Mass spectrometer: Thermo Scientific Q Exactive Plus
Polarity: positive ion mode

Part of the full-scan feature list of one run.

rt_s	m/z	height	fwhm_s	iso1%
407	494.787	4.4e5	3	47
409	402.270	5.2e5	4	17
410	302.208	1.1e6	4	17
410	342.212	5.5e5	4	11
411	372.259	7.4e5	12	17
412	88.076	2.7e6	13	-
412	399.222	1.7e6	4	18
412	430.228	9.9e5	12	19
412	444.280	7.3e5	5	23
413	562.343	9.1e5	10	29
413	517.285	8.4e5	10	26
414	548.291	7.8e5	11	23
414	182.081	8.6e5	7	10
414	164.071	5.4e5	13	9
415	281.196	4.5e5	10	16
416	624.380	5.2e5	9	29
416	312.202	4.3e5	5	-
417	312.165	1.7e6	4	12
417	386.238	6.7e5	5	18
418	87.081	4.7e5	9	-
419	356.228	4.6e5	4	18
420	592.390	2.6e6	4	29
420	569.314	6.6e5	3	27
421	88.076	2.6e6	10	-
421	490.322	1.2e6	5	24
423	111.080	9.4e5	6	6
424	224.038	5.8e5	5	11
425	149.060	5.8e5	3	-
426	360.129	1.4e6	3	16
426	343.103	9.5e5	3	16
428	561.312	8.2e5	8	26
428	606.369	5.2e5	11	28
429	592.317	7.4e5	11	28
429	252.143	1.0e6	3	23
429	416.285	6.8e5	7	20
431	235.108	2.7e6	4	11
431	443.249	1.5e6	4	21
431	280.166	7.2e5	4	15
431	488.306	7.0e5	4	23
432	88.076	2.6e6	78	-
432	474.254	1.1e6	11	23
432	386.238	4.4e5	5	17
433	591.358	4.0e6	3	27
433	313.209	3.9e6	4	28
433	217.122	3.7e6	3	20
433	636.416	2.0e6	4	33
433	312.217	1.9e6	3	18
433	433.236	1.6e6	3	23
433	613.340	4.4e5	3	26
434	193.050	5.8e5	4	-
436	534.348	7.4e5	5	28
437	177.055	1.1e6	4	9
437	430.265	4.6e5	7	20
438	195.065	1.9e6	4	9
438	320.199	7.0e5	6	27
438	311.686	5.0e5	6	32
439	307.165	4.6e5	3	18
441	365.233	8.0e5	9	28
441	605.338	6.8e5	8	27
442	636.344	7.0e5	10	32
442	109.101	5.1e5	21	-
444	229.122	6.1e5	4	25
444	168.612	5.4e5	4	18
444	356.191	2.2e6	4	15
444	356.228	5.3e5	9	-
445	635.384	2.3e6	4	35
445	680.442	1.6e6	4	31
445	349.238	5.2e5	4	35
446	460.311	6.0e5	6	20
446	666.390	3.6e6	11	31
446	316.180	7.5e5	3	29
447	487.274	1.5e6	4	24
447	532.332	6.4e5	4	25
449	188.071	7.6e5	4	13
449	130.065	7.0e5	4	-
449	578.374	6.6e5	4	28
449	160.076	6.4e5	4	10
450	251.185	2.5e6	9	12
450	387.246	8.4e5	9	38
450	296.243	6.1e5	6	14
450	131.086	6.0e5	5	11
452	342.212	3.1e6	7	32
452	333.699	1.7e6	7	34
452	325.186	1.1e6	7	31
453	518.280	9.8e5	10	22
453	307.165	7.3e5	4	15
453	474.291	5.0e5	4	22
454	680.369	6.5e5	10	30
456	679.410	1.3e6	3	33
457	371.251	2.1e6	4	32
457	724.468	9.5e5	3	43
457	386.275	4.8e5	7	20
457	359.713	4.3e5	3	33
457	338.193	9.5e5	4	32
457	346.707	6.3e5	4	30
461	299.113	2.0e6	4	14
461	237.076	8.3e5	5	13
461	622.401	5.3e5	5	32
461	383.243	5.0e5	4	23
461	710.416	2.2e6	10	33
461	409.259	8.3e5	10	37
461	321.095	7.2e5	4	15
461	344.170	6.1e5	4	15
461	316.139	6.1e5	4	-
461	193.050	4.7e5	4	-
462	531.301	1.3e6	4	25
462	576.359	4.6e5	4	28
462	378.241	4.3e5	7	38
464	355.712	3.1e6	7	31
464	347.199	1.6e6	7	36
464	381.111	6.3e5	3	-
464	337.176	9.4e5	4	20
466	724.396	4.4e5	10	33
466	509.129	5.7e5	4	26
466	371.216	5.7e5	11	32
467	393.264	2.4e6	4	38
467	400.218	2.0e6	4	17
467	449.108	1.4e6	4	27
467	303.050	7.7e5	4	13
467	723.437	7.4e5	4	36
467	768.494	4.8e5	4	41
467	381.726	4.5e5	4	-
469	360.207	1.1e6	4	33
469	562.307	8.7e5	11	26
469	368.720	5.9e5	4	30
469	431.272	7.7e5	10	11
469	303.170	5.8e5	5	-
470	424.190	1.1e6	4	22
472	253.151	1.5e6	4	30
472	754.443	1.2e6	10	36
472	317.138	7.3e5	4	18
474	377.725	3.4e6	9	35
474	369.212	1.8e6	7	38
474	400.254	1.2e6	5	32
476	575.327	1.4e6	4	25
477	415.277	2.4e6	4	46
477	393.229	9.4e5	12	40
477	812.521	4.4e5	3	41
477	424.190	1.3e6	3	24
478	146.060	1.7e6	5	8
479	163.133	1.2e6	6	8
479	382.220	1.2e6	4	34
479	289.165	1.1e6	5	17
479	390.733	4.9e5	4	-
480	453.285	7.5e5	10	48
482	798.469	8.0e5	9	44
482	218.130	7.6e5	4	24
483	265.151	8.4e5	3	33
483	364.243	6.3e5	4	37
483	606.333	8.8e5	10	32
484	399.738	3.6e6	8	38
484	343.139	2.6e6	4	19
484	388.196	2.6e6	4	19
484	365.121	1.8e6	4	17
484	237.076	1.2e6	4	13
484	422.267	7.5e5	8	38
485	391.225	1.8e6	6	38
485	253.151	4.7e5	4	26
486	828.515	3.0e6	3	40
486	437.290	2.3e6	4	43
486	425.752	5.2e5	4	41
487	444.244	2.0e6	4	18
487	415.242	1.2e6	11	37
488	619.353	1.0e6	5	30
488	404.233	9.3e5	4	40
489	475.298	7.6e5	10	48
489	218.130	7.2e5	3	18
489	321.144	4.6e5	4	16
492	842.495	5.2e5	9	-
493	386.257	6.1e5	5	46
493	421.751	3.5e6	9	41
493	413.238	1.9e6	6	45
493	444.280	8.7e5	6	38
493	119.049	4.4e5	5	-
494	305.150	4.9e5	6	15
495	459.304	2.5e6	3	43
495	872.542	2.5e6	3	43
495	447.766	4.9e5	3	-
496	337.176	1.3e6	4	18
496	650.359	9.1e5	10	33
497	240.143	1.9e6	4	22
497	437.254	1.3e6	10	41
497	497.311	7.0e5	9	47
497	607.312	4.6e5	7	37
497	426.246	9.6e5	4	46
497	479.118	5.0e5	4	-
499	253.151	1.9e6	4	27
500	349.220	2.7e6	3	28
500	340.707	1.5e6	4	34
500	318.196	1.2e6	4	28
500	663.379	6.3e5	4	33
501	271.060	9.8e5	4	13
502	443.764	3.8e6	7	41
502	435.251	2.0e6	6	45
502	466.293	8.0e5	6	40
502	408.270	7.1e5	4	39
503	432.223	2.4e6	5	18
503	387.165	2.3e6	5	17
503	481.316	1.8e6	4	49
503	916.568	1.2e6	4	48
503	409.147	1.2e6	5	21
503	237.075	5.6e5	5	-
503	469.778	4.5e5	3	45
504	488.270	1.9e6	4	24
504	519.324	6.7e5	10	53
505	227.128	1.2e6	6	15
505	459.267	1.3e6	10	45
505	448.259	9.7e5	3	40
507	252.143	3.3e6	4	25
507	503.278	4.5e5	3	-
508	694.385	7.8e5	10	34
509	176.071	2.0e6	5	10
509	130.065	6.8e5	5	-
509	282.043	4.5e5	4	-
509	488.306	6.8e5	7	45
510	724.432	4.0e6	4	37
510	362.720	3.6e6	4	37
510	465.777	3.6e6	7	42
510	457.264	1.9e6	5	51
510	340.209	1.9e6	3	35
510	354.207	8.3e5	3	28
510	430.283	7.2e5	5	47
511	503.330	1.5e6	4	51
511	960.594	1.5e6	4	46
511	421.770	4.4e5	4	35
512	218.212	3.2e6	4	12
513	541.337	6.6e5	10	52
513	481.280	1.5e6	10	45
513	470.272	7.3e5	4	48
513	174.185	5.3e5	5	-
515	127.015	3.4e6	5	-
515	228.136	2.4e6	5	8
515	205.060	7.4e5	5	-
515	365.149	4.7e5	3	-
515	472.767	4.4e5	8	57
516	88.076	2.5e6	73	-
517	468.249	9.2e5	4	29
517	487.790	3.5e6	7	48
517	479.277	1.8e6	6	43
517	379.096	1.1e6	5	15
517	254.159	8.5e5	4	20
517	738.411	6.6e5	10	39
517	510.320	4.9e5	8	55
518	532.296	1.6e6	4	25
518	431.191	1.5e6	5	22
518	525.343	1.3e6	4	56
518	378.223	9.7e5	6	31
518	1004.620	8.7e5	4	50
518	563.351	6.0e5	10	56
518	513.805	4.6e5	4	42
519	476.249	1.4e6	6	21
519	468.307	7.2e5	4	26
519	452.296	6.9e5	4	46
519	453.173	5.3e5	6	26
520	768.458	2.3e6	4	36
520	362.222	1.8e6	3	39
520	376.220	1.0e6	4	38
520	333.145	4.7e5	4	-
521	492.285	6.7e5	4	47
521	503.294	1.4e6	9	46
525	509.803	3.0e6	7	48
525	501.290	1.5e6	5	51
525	468.249	1.1e6	4	28
525	547.356	1.3e6	4	62
525	1048.647	1.1e6	3	52
525	290.142	7.7e5	6	16
525	585.364	5.6e5	9	52
525	532.333	5.3e5	7	49
526	468.306	8.5e5	4	28
526	474.309	6.5e5	3	47
527	309.227	3.0e6	10	17
527	326.254	9.7e5	10	17
528	400.236	1.4e6	9	39
528	514.298	6.6e5	3	52
528	391.722	5.8e5	5	35
529	398.233	1.5e6	4	37
529	384.235	1.3e6	4	-
529	525.307	1.2e6	9	55
529	254.159	6.1e5	4	-
530	812.484	1.6e6	4	37
530	429.275	4.5e5	4	41
530	335.160	1.6e6	4	19
530	303.134	6.3e5	13	-
530	462.197	4.4e5	14	21
531	607.377	4.9e5	9	60
532	531.817	2.9e6	6	53
532	523.303	1.4e6	6	59
532	576.322	1.4e6	4	31
532	475.217	1.2e6	5	24
532	520.275	9.3e5	5	22
532	767.349	9.0e5	6	43
532	569.370	8.2e5	4	70
532	1092.673	6.9e5	3	56
532	484.301	6.4e5	7	21
532	516.793	5.1e5	7	43
534	496.322	6.2e5	3	46
534	536.311	5.3e5	4	50
535	331.154	5.4e5	4	21
536	303.170	1.4e6	6	20
536	281.102	8.3e5	4	-
536	262.165	6.4e5	4	-
536	227.128	6.3e5	4	-
537	422.249	2.0e6	8	35
537	547.320	1.1e6	10	54
537	413.736	7.3e5	5	38
537	324.238	6.6e5	10	-
538	267.123	3.0e6	4	14
538	420.246	1.9e6	3	42
538	856.511	1.2e6	3	43
538	406.248	9.6e5	3	-
538	285.133	6.9e5	7	-
538	390.922	6.8e5	4	75
538	249.112	6.1e5	6	17
538	385.247	5.2e5	4	56
538	553.830	2.6e6	6	51
538	545.316	1.5e6	5	49
538	379.571	9.5e5	4	48
538	373.896	6.6e5	4	63
538	591.384	5.8e5	3	69
538	1136.700	5.1e5	4	53
541	518.335	5.8e5	4	39
542	506.223	5.5e5	11	26
543	620.348	1.1e6	4	35
543	564.301	5.8e5	4	28
544	394.247	2.5e6	3	55
544	399.922	1.9e6	4	62
544	388.571	1.8e6	3	55
544	519.243	1.1e6	4	22
544	613.397	5.4e5	3	55
545	575.843	2.3e6	6	60
545	567.329	1.2e6	5	55
545	569.333	1.2e6	9	52
546	444.262	2.2e6	7	39
546	442.259	2.0e6	4	44
546	900.536	9.6e5	4	49
546	435.749	8.0e5	5	44
546	428.261	7.2e5	4	-
546	473.301	4.7e5	4	42
547	540.348	4.7e5	4	59
549	362.199	4.6e5	4	-
550	408.922	3.7e6	4	60
550	414.598	3.7e6	4	60
550	604.366	3.1e6	4	57
550	403.247	2.3e6	4	59
550	591.346	9.8e5	9	57
550	233.117	5.2e5	4	-
550	597.856	1.7e6	6	55
550	589.342	9.7e5	5	56
550	410.257	9.7e5	4	47
551	468.306	1.2e6	6	27
551	277.047	4.9e5	5	-
553	466.275	2.0e6	7	43
553	464.272	1.9e6	4	48
553	457.762	7.7e5	5	42
553	944.563	7.2e5	3	47
553	450.274	4.5e5	3	-
554	550.249	6.3e5	11	-
554	613.860	5.1e5	8	38
554	664.374	1.0e6	4	30
554	505.294	9.3e5	4	27
554	563.269	8.2e5	5	28
555	634.892	3.6e6	4	58
555	417.922	3.2e6	3	65
555	626.379	2.1e6	4	58
555	184.115	1.6e6	5	10
556	628.382	3.6e6	7	62
556	424.933	1.7e6	6	63
556	613.359	8.7e5	8	-
556	611.356	7.5e5	5	66
556	412.236	7.2e5	4	-
557	619.869	1.5e6	6	53
557	419.257	7.0e5	5	56
557	852.510	6.7e5	3	46
557	413.582	6.6e5	5	65
558	267.138	7.8e5	4	21
558	285.149	5.7e5	4	-
560	486.285	2.0e6	3	48
561	656.905	3.3e6	3	65
561	488.288	2.2e6	7	40
561	648.392	1.8e6	3	62
561	479.775	9.7e5	4	43
561	252.143	6.6e5	4	25
561	458.969	4.8e5	3	61
562	650.395	2.8e6	7	68
562	433.933	1.1e6	5	47
562	641.882	1.1e6	6	61
562	428.257	1.0e6	5	62
562	635.372	7.9e5	8	59
562	633.369	6.8e5	5	61
562	422.582	6.3e5	5	61
563	439.608	3.0e6	7	61
563	279.180	8.4e5	10	13
563	296.207	5.5e5	10	13
563	452.267	4.4e5	9	-
563	611.347	5.0e5	5	70
563	436.929	4.7e5	4	-
564	708.401	9.1e5	4	34
564	607.296	8.0e5	4	31
564	594.275	6.6e5	14	26
564	621.328	5.1e5	5	29
